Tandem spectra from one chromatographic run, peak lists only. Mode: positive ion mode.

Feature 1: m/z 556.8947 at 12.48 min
strong (>30%): 158.9621 216.9211 226.9500
medium (5-30%): 129.9858 148.9314 172.9714 200.9505 218.9205 230.9262 244.9790 249.1457 294.9355 298.9180 308.9086 313.1802 337.9349 353.0677 353.9358 355.1686 366.8857 385.2097 418.3648 434.8874 453.7996 526.8499 554.3194 554.8677 555.3808

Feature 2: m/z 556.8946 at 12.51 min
strong (>30%): 158.9624 226.9482
medium (5-30%): 135.0022 148.9340 175.0272 176.9731 208.9479 213.1111 216.9211 216.9692 217.0952 218.9238 219.0968 227.9610 270.0814 270.9788 283.2689 294.9325 335.7694 336.9301 352.8962 408.9024 421.8572 430.9103 553.8658 553.8986 555.2719 555.3610

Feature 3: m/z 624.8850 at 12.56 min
strong (>30%): 216.9235 218.9184 226.9489
medium (5-30%): 158.9644 208.9523 209.9518 226.9893 230.9341 237.1176 268.9365 268.9691 272.9166 284.9083 286.0410 287.1731 294.9379 298.9092 336.9259 352.8950 354.8942 356.1851 356.2603 362.9297 375.9186 410.8675 434.8927 584.9057 621.4276

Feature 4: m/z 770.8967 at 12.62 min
strong (>30%): 226.9734 362.9630 430.9565
medium (5-30%): 158.9770 227.9757 294.9655 364.9657 431.9681 498.9525 499.9583 566.9415 570.9271 634.9562 760.9108
weak (<5%): 218.9361 228.9759 302.2462 336.9932 355.1711 413.9413 422.9017 430.0781 432.0119 519.9324 639.9137 655.9017 674.8244 767.4636

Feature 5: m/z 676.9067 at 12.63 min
strong (>30%): 336.9601 404.9577
medium (5-30%): 200.9718 226.9740 265.9806 271.0055 277.9927 280.0006 294.9621 338.9947 353.9643 362.9640 366.9320 383.2475 401.9784 405.9604 430.9494 447.9474 463.4231 469.9806 472.9486 473.9639 489.3809 514.9478 540.9405 553.0599 607.3763 674.9640

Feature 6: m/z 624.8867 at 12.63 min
strong (>30%): 216.9398 226.9747
medium (5-30%): 135.0134 158.9749 200.9726 217.1082 217.9389 218.9332 230.9558 237.1336 242.9522 255.9588 294.9655 336.9530 349.3029 352.9455 353.9480 354.1254 362.9702 384.9482 404.9486 407.9218 412.2504 430.9515 441.3655 544.9225 570.9461 623.3283

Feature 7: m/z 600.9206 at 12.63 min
strong (>30%): 158.9786 226.9735
medium (5-30%): 121.0034 160.9828 183.0685 190.9409 200.9666 207.1202 207.1488 211.1265 221.1681 228.9759 255.1474 261.0981 294.9723 327.2186 328.2094 334.0111 336.0110 362.9592 364.9674 414.2774 430.9453 466.9129 471.3441 473.4727 502.9373 599.2953

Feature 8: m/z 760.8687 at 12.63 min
strong (>30%): 226.9736 352.9308 421.9223
medium (5-30%): 158.9751 216.9424 217.1229 218.9420 227.9814 284.9393 294.9552 295.9781 298.9405 336.9552 362.9671 363.9616 420.9207 422.9181 430.9533 487.3137 488.9287 490.9302 498.9817 511.9488 537.9250 566.9726 577.2073 594.1565 694.6412

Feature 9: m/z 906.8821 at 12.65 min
strong (>30%): 226.9511 362.9266 430.9127 498.9035
medium (5-30%): 158.9604 227.0094 227.9519 294.9363 363.9294 364.9291 366.1990 404.9171 431.9175 432.9069 463.8836 499.9023 501.8981 502.9375 566.8865 569.3889 582.3359 634.8532 694.8086 702.8729 762.8198 770.8439 838.8206 839.5127

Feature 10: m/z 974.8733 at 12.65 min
strong (>30%): 158.9625 226.9530 362.9303 363.9289 430.9097 498.9040 566.8897 634.8807 702.8607
medium (5-30%): 135.0025 173.0848 216.9434 227.9549 242.9286 294.9390 317.9756 420.8821 422.8810 430.1931 431.9173 437.1932 499.9008 500.9088 505.3281 661.8862 707.8052 736.8206 814.9086

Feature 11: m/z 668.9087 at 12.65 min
strong (>30%): 158.9656 226.9517
medium (5-30%): 156.9376 200.9520 227.9489 232.9197 243.9384 260.8669 270.9627 282.1019 312.2947 326.8961 328.8917 330.9413 362.9258 389.2528 393.2881 406.9220 430.9151 431.9162 434.8951 462.8640 463.0781 465.2048 472.8941 474.1457 598.3994 667.3983

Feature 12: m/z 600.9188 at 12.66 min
strong (>30%): 158.9657 226.9517 362.9295
medium (5-30%): 200.9642 237.1442 243.9439 244.9708 259.2910 259.9388 294.9274 294.9607 317.1564 326.8864 336.9238 430.7959 430.9122 437.2098 475.2167 486.8797 487.3541 488.4399 500.8909 534.4810 560.4865 566.8818 593.8416 597.5380 598.3896

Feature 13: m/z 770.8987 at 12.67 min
strong (>30%): 226.9519 362.9267 430.9140
medium (5-30%): 158.9661 227.9523 294.9364 295.9496 348.2955 364.9319 431.9104 498.8956 566.8991 599.5933 631.1025 634.8833 640.9046
weak (<5%): 159.9740 242.9381 265.9479 296.9399 366.1879 445.9340 469.8700 566.8698 589.0650 713.6368 767.6156 768.6195

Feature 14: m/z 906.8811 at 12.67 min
strong (>30%): 226.9485 430.9128 498.9013 566.8916
medium (5-30%): 158.9612 200.9572 216.9290 227.9556 270.9793 294.9390 305.0851 311.0161 336.9132 352.8901 362.9263 404.9296 431.9302 433.2287 499.9080 500.9093 531.4812 567.9005 634.8763 635.8712 702.8671 709.1356 777.8058 812.8258

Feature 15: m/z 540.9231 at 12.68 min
strong (>30%): 200.9514
medium (5-30%): 90.9762 129.9906 132.9879 135.0063 144.9876 158.9620 201.0052 201.9544 226.9472 239.1161 242.9376 266.9647 267.9639 268.9324 270.9717 310.9424 311.9294 328.8957 336.9315 337.1909 373.2327 385.2196 445.3206 463.4898 510.3652 534.2330 539.3188

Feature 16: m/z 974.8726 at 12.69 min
strong (>30%): 226.9538 294.9380 362.9264 430.9138 498.9038 566.8852 702.8679
medium (5-30%): 158.9633 270.9672 363.9343 419.9659 431.9164 437.1952 472.8833 478.0865 499.8960 564.8179 567.8936 634.8822 660.8041 666.9575 667.4047 704.8306 770.4385 771.8644 774.7311 838.9366 907.7893

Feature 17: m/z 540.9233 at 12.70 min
strong (>30%): 200.9537
medium (5-30%): 108.0090 135.0022 158.9629 159.0069 201.9466 206.8003 226.9529 227.9590 251.1278 253.1408 267.9779 269.9035 269.9493 270.9836 290.1487 299.3120 330.8849 336.9238 340.3496 343.1494 398.8665 428.2900 429.2956 519.2853 537.6351 538.6092 539.2606

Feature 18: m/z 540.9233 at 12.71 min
strong (>30%): 135.0024 158.9640 200.9520
medium (5-30%): 129.9861 132.9884 133.9872 145.0260 162.9404 197.9835 226.9476 228.9569 265.9609 266.9810 269.0010 270.9680 273.1756 283.2868 316.2218 336.9254 337.2970 360.9248 367.0187 378.9139 380.9660 383.1483 464.2615 507.2633 539.3467

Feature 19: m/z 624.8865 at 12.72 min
strong (>30%): 216.9240 226.9505
medium (5-30%): 135.0027 174.9411 191.1712 200.9553 218.9236 227.9432 230.9306 265.9804 270.9729 276.9681 281.9652 298.0384 298.9118 336.9206 342.8682 352.8912 365.9139 366.9008 367.1713 409.1537 425.1355 427.3172 437.2104 478.8643 526.8621 623.3721

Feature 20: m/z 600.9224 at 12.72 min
strong (>30%): 226.9523 362.9253
medium (5-30%): 122.9237 158.9623 200.9435 256.9636 258.9037 265.9545 270.9401 293.1694 294.9337 298.9186 316.1227 330.2506 352.8902 430.9202 431.9198 434.9571 467.1562 498.8954 504.8815 507.1244 524.8768 536.3790 552.8570 566.8755 598.3933 599.3255

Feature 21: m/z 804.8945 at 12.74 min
strong (>30%): 226.9469 294.9340 362.9265 430.9103 634.8784
medium (5-30%): 129.9923 136.0586 158.9620 227.9477 265.9694 380.9448 404.9238 431.9146 442.8693 443.9254 463.8649 472.9071 482.1950 484.9478 498.8905 498.9282 504.8344 530.8629 566.8914 604.8114 666.8340 702.8675 801.6999

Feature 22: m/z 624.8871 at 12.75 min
strong (>30%): 200.9502 216.9214 226.9503
medium (5-30%): 132.9886 158.9626 202.0864 227.9572 265.1165 267.1034 272.9737 277.9514 284.9144 294.9328 340.3506 350.9397 352.8863 362.9184 380.8943 421.8979 430.9168 446.9033 497.3900 502.8822 553.3973 557.2665 612.4461 623.2300 623.3829

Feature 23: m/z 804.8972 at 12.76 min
strong (>30%): 226.9511 362.9346 363.9324 430.9102 566.9003
medium (5-30%): 174.9408 193.0825 218.9323 228.9595 283.0251 294.9392 338.9688 382.2950 394.8879 413.2653 421.9032 443.2183 446.8808 464.2006 465.2131 465.8787 498.9000 498.9406 500.9619 537.8954 667.2214 702.9156 770.8456

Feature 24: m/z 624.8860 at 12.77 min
strong (>30%): 216.9254 226.9530
medium (5-30%): 123.0382 158.9627 161.0504 200.9456 201.0472 217.9147 218.9212 227.9532 230.9241 266.9708 270.9724 284.9132 294.9366 295.1554 298.9197 330.1596 336.0073 339.0164 346.1848 354.8861 411.1803 434.8989 466.8285 502.8970 582.5276 608.7988

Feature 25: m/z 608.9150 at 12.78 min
strong (>30%): 200.9531 226.9507 265.9604
medium (5-30%): 129.9824 135.0046 158.9652 174.9574 202.9660 202.9926 216.9229 230.9327 249.1565 263.1165 263.1940 266.9623 268.9398 270.9810 277.1346 336.9249 362.9213 366.8803 384.1669 391.2794 399.1209 403.2307 408.9134 540.2408 607.3989

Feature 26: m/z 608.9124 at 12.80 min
strong (>30%): 200.9521
medium (5-30%): 129.9946 132.9844 140.9563 158.9610 201.9568 218.9104 226.8263 226.9474 243.9313 249.1403 265.9677 268.9511 268.9808 270.9815 294.9365 307.1912 336.9152 362.9332 365.1407 415.1972 446.9044 465.2043 541.3487 606.3018 607.3264 607.3607 607.4111

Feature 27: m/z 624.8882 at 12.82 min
strong (>30%): 216.9237 226.9522
medium (5-30%): 129.9858 135.0024 158.9644 177.0820 200.9512 201.9510 202.9536 218.9177 227.9667 230.9271 268.9351 294.9331 295.9490 298.9195 336.9170 339.1079 352.8857 353.9189 362.9324 366.9027 404.9094 434.9084 480.8686 498.8881 503.8390 622.0199

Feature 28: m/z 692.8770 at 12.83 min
strong (>30%): 200.9506 216.9210 226.9474
medium (5-30%): 158.9624 213.0615 218.9242 227.9541 243.9493 268.9573 269.9602 277.1721 284.8989 294.9375 302.9808 304.9655 310.2886 352.8990 362.9200 420.8751 421.9060 430.9266 434.8852 472.8925 498.8913 556.8343 579.5038 609.3422 615.3899

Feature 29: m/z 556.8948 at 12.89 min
strong (>30%): 158.9633 200.9500 216.9246 226.9523
medium (5-30%): 92.9860 140.9590 161.0179 190.9413 207.1003 217.0786 217.1196 217.9313 218.9180 253.1115 265.9609 282.8917 288.1511 300.9211 340.9068 366.9158 385.2158 427.9057 436.8942 470.8282 553.2641 554.3717 554.5615 555.3833

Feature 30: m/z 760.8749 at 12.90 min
strong (>30%): 158.9615 216.9192 226.9495 352.8990 362.9261 608.8683
medium (5-30%): 200.9554 218.9140 270.9755 286.9625 294.9409 319.1510 326.1684 366.8882 379.9325 417.1378 420.8878 477.0226 486.8703 488.8880 589.5854 614.2316 623.1917 627.4367 677.8735 689.5613 736.9871 744.8474

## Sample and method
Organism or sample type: Acropora yongei
Acquired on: maXis
Method: C18 UPLC, positive ESI, maXis Q-TOF
Material: coral tissue extract
Extract: 70% methanol
Dataset: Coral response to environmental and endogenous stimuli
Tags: coral, bleaching, growth, ontogeny
MassIVE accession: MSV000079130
